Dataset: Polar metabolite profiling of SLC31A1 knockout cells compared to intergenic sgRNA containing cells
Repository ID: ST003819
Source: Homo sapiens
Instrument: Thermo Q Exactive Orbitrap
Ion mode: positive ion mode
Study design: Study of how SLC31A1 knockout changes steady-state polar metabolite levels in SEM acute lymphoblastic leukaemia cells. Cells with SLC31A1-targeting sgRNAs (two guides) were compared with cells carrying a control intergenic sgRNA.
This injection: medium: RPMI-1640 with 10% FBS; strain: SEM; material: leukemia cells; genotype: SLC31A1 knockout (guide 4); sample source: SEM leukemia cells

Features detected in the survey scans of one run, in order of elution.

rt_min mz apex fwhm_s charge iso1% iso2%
9.32 231.061 3.7e5 13 - - -
9.32 267.090 3.3e5 13 - - -
9.32 358.164 2.7e5 10 - - -
9.32 225.054 2.5e5 9 - - -
9.34 219.061 1.3e6 10 - - -
9.34 193.037 4.2e5 9 - - -
9.36 302.087 1.9e6 15 1 15 -
9.36 183.040 1.1e6 12 - - -
9.36 368.118 9.8e5 16 - - -
9.36 130.011 6.7e5 14 - - -
9.36 542.069 4.9e5 13 - - -
9.36 130.058 3.6e5 9 - - -
9.36 147.086 3.0e5 8 - - -
9.36 171.040 2.8e5 7 - - -
9.36 366.057 2.7e5 7 - - -
9.36 80.049 2.5e5 14 - - -
9.38 315.071 1.2e6 20 1 17 -
9.38 153.029 6.8e5 12 - - -
9.38 243.061 5.7e5 10 - - -
9.38 327.008 3.9e5 62 - - -
9.38 85.052 3.0e5 8 - - -
9.38 102.074 2.7e5 12 - - -
9.38 130.035 2.4e5 9 - - -
9.38 242.077 2.4e5 6 - - -
9.38 73.065 2.2e5 15 - - -
9.40 206.102 2.0e6 16 1 10 -
9.40 167.048 9.1e5 10 - - -
9.40 370.134 7.5e5 15 - - -
9.40 173.044 4.3e5 12 - - -
9.40 344.075 3.0e5 5 - - -
9.40 251.036 2.9e5 6 - - -
9.40 367.134 2.3e5 7 - - -
9.40 339.070 2.2e5 16 - - -
9.40 190.119 2.2e5 8 - - -
9.42 187.071 6.4e5 32 - - -
9.42 393.102 5.0e5 22 - - -
9.42 148.004 3.2e5 12 - - -
9.42 297.060 3.2e5 38 - - -
9.42 108.011 2.9e5 6 - - -
9.42 208.060 2.5e5 37 - - -
9.44 199.108 4.6e5 36 - - -
9.44 169.986 2.5e5 12 - - -
9.46 361.182 1.3e6 12 1 17 -
9.46 210.097 3.4e5 23 - - -
9.46 163.050 3.2e5 10 - - -
9.47 87.055 2.0e6 9 - - -
9.47 160.060 1.8e6 10 - - -
9.47 212.056 1.2e6 23 - - -
9.47 116.034 8.0e5 9 - - -
9.47 198.040 6.5e5 13 - - -
9.47 371.108 6.0e5 13 - - -
9.47 384.113 2.9e5 22 - - -
9.47 74.023 2.5e5 14 - - -
9.47 412.144 2.3e5 17 - - -
9.47 169.061 2.2e5 9 - - -
9.47 328.102 2.2e5 14 - - -
9.49 316.102 2.2e6 13 1 15 -
9.49 446.186 9.2e5 13 - - -
9.49 440.139 5.2e5 12 - - -
9.49 227.066 4.3e5 20 - - -
9.49 223.100 3.6e5 21 - - -
9.49 349.123 3.0e5 22 - - -
9.49 207.040 3.0e5 10 - - -
9.49 452.139 2.4e5 7 - - -
9.51 299.123 9.0e5 12 - - -
9.51 473.119 6.4e5 10 - - -
9.51 140.071 5.5e5 15 - - -
9.51 72.044 3.8e5 24 - - -
9.51 266.123 3.8e5 25 - - -
9.51 221.085 3.0e5 20 - - -
9.51 209.056 3.0e5 21 - - -
9.51 414.123 2.9e5 47 - - -
9.51 470.150 2.5e5 8 - - -
9.53 342.103 1.6e6 12 - - -
9.53 394.134 1.2e6 16 1 16 -
9.53 235.092 4.6e5 23 - - -
9.53 347.058 3.8e5 12 - - -
9.53 304.113 3.4e5 13 - - -
9.53 225.050 3.4e5 10 - - -
9.53 137.064 2.5e5 9 - - -
9.53 663.452 2.3e5 21 - - -
9.53 224.055 2.3e5 17 - - -
9.55 245.077 1.5e6 16 - - -
9.55 277.103 1.3e6 14 - - -
9.55 144.982 1.2e6 37 - - -
9.55 376.123 7.2e5 22 - - -
9.55 438.123 6.4e5 21 - - -
9.55 277.055 6.1e5 10 - - -
9.55 146.980 4.8e5 45 - - -
9.55 433.095 3.9e5 21 - - -
9.55 428.139 2.8e5 20 - - -
9.55 109.101 2.2e5 32 - - -
9.57 87.044 2.0e6 10 - - -
9.57 171.029 5.5e5 12 - - -
9.57 162.068 4.4e5 14 - - -
9.57 246.061 4.0e5 24 - - -
9.57 285.070 3.5e5 10 - - -
9.57 256.092 2.4e5 13 - - -
9.57 456.134 2.4e5 13 - - -
9.59 101.060 1.5e6 13 - - -
9.59 100.076 7.8e5 10 - - -
9.59 345.081 7.3e5 20 - - -
9.59 168.138 2.6e5 38 - - -
9.59 277.199 2.4e5 15 - - -
9.61 228.050 2.0e6 14 1 12 -
9.61 174.076 1.5e6 20 - - -
9.61 331.113 4.5e5 21 - - -
9.61 486.145 3.2e5 13 - - -
9.61 223.092 3.0e5 15 - - -
9.61 196.081 2.7e5 15 - - -
9.63 191.066 1.8e6 13 - - -
9.63 229.082 1.1e6 13 - - -
9.63 215.066 1.1e6 28 - - -
9.63 145.050 9.3e5 13 - - -
9.63 145.061 9.0e5 10 - - -
9.63 154.050 8.9e5 16 - - -
9.63 166.071 7.9e5 18 - - -
9.63 258.061 7.5e5 15 - - -
9.63 164.034 6.2e5 13 - - -
9.63 155.045 3.6e5 20 - - -
9.63 195.076 3.5e5 15 - - -
9.63 424.144 3.0e5 21 - - -
9.63 136.039 2.9e5 17 - - -
9.63 108.065 2.7e5 25 - - -
9.63 373.123 2.7e5 22 - - -
9.65 363.092 1.4e6 22 1 15 -
9.65 126.055 1.4e6 15 - - -
9.65 177.066 7.9e5 12 - - -
9.65 370.145 7.4e5 9 - - -
9.65 327.070 6.3e5 25 - - -
9.65 163.073 3.6e5 10 - - -
9.65 281.106 3.5e5 21 - - -
9.65 425.044 3.2e5 12 - - -
9.65 307.113 3.2e5 28 - - -
9.65 108.044 2.7e5 13 - - -
9.65 560.181 2.6e5 12 - - -
9.65 254.087 2.5e5 8 - - -
9.65 134.045 2.5e5 7 - - -
9.65 484.165 2.4e5 16 - - -
9.65 405.100 2.3e5 13 - - -
9.67 185.056 9.5e5 13 - - -
9.67 366.102 8.5e5 21 - - -
9.67 403.084 6.8e5 15 - - -
9.67 222.037 5.9e5 10 - - -
9.67 194.045 4.6e5 8 - - -
9.67 213.048 2.6e5 9 - - -
9.69 265.111 1.7e6 24 - - -
9.69 115.039 9.9e5 13 - - -
9.69 127.039 7.5e5 15 - - -
9.69 299.116 6.8e5 21 - - -
9.69 279.118 5.7e5 10 - - -
9.69 97.028 5.2e5 16 - - -
9.69 358.076 5.1e5 12 - - -
9.69 203.102 4.8e5 16 - - -
9.69 177.087 3.0e5 17 - - -
9.69 331.065 2.4e5 7 - - -
9.69 240.142 2.4e5 43 - - -
9.70 162.069 8.1e5 13 - - -
9.70 318.118 7.1e5 15 - - -
9.70 391.174 7.0e5 12 - - -
9.70 146.081 6.7e5 29 - - -
9.70 246.108 4.1e5 9 - - -
9.70 256.045 4.0e5 18 - - -
9.70 162.131 3.3e5 15 - - -
9.70 188.092 2.8e5 28 - - -
9.70 90.091 2.7e5 22 - - -
9.70 135.102 2.4e5 38 - - -
9.70 287.076 2.4e5 15 - - -
9.70 113.071 2.3e5 37 - - -
9.70 168.069 2.2e5 30 - - -
9.72 191.102 9.1e5 12 - - -
9.72 274.055 7.4e5 18 - - -
9.72 221.077 6.4e5 15 - - -
9.72 375.090 6.0e5 49 - - -
9.72 129.139 3.2e5 18 - - -
9.72 293.105 2.2e5 10 - - -
9.74 150.076 1.4e6 9 - - -
9.74 330.129 1.0e6 8 - - -
9.74 146.165 1.0e6 33 - - -
9.74 298.097 7.3e5 12 - - -
9.74 212.085 4.4e5 36 - - -
9.76 98.984 1.7e6 3 - - -
9.76 114.091 1.7e6 8 - - -
9.76 340.027 1.6e6 17 - - -
9.76 110.057 9.5e5 9 - - -
9.76 328.066 8.2e5 11 - - -
9.76 88.039 8.0e5 13 - - -
9.76 71.072 5.0e5 13 - - -
9.76 247.140 4.6e5 5 - - -
9.76 213.094 3.6e5 51 - - -
9.78 184.107 6.6e5 13 - - -
9.78 80.973 3.8e5 7 - - -
9.78 117.066 3.6e5 13 - - -
9.80 184.037 5.5e5 13 - - -
9.80 158.154 3.7e5 63 - - -
9.82 216.063 1.5e6 10 - - -
9.82 148.054 1.3e6 9 - - -
9.82 136.064 1.2e6 15 - - -
9.82 389.120 6.5e5 14 - - -
9.82 122.071 5.8e5 29 - - -
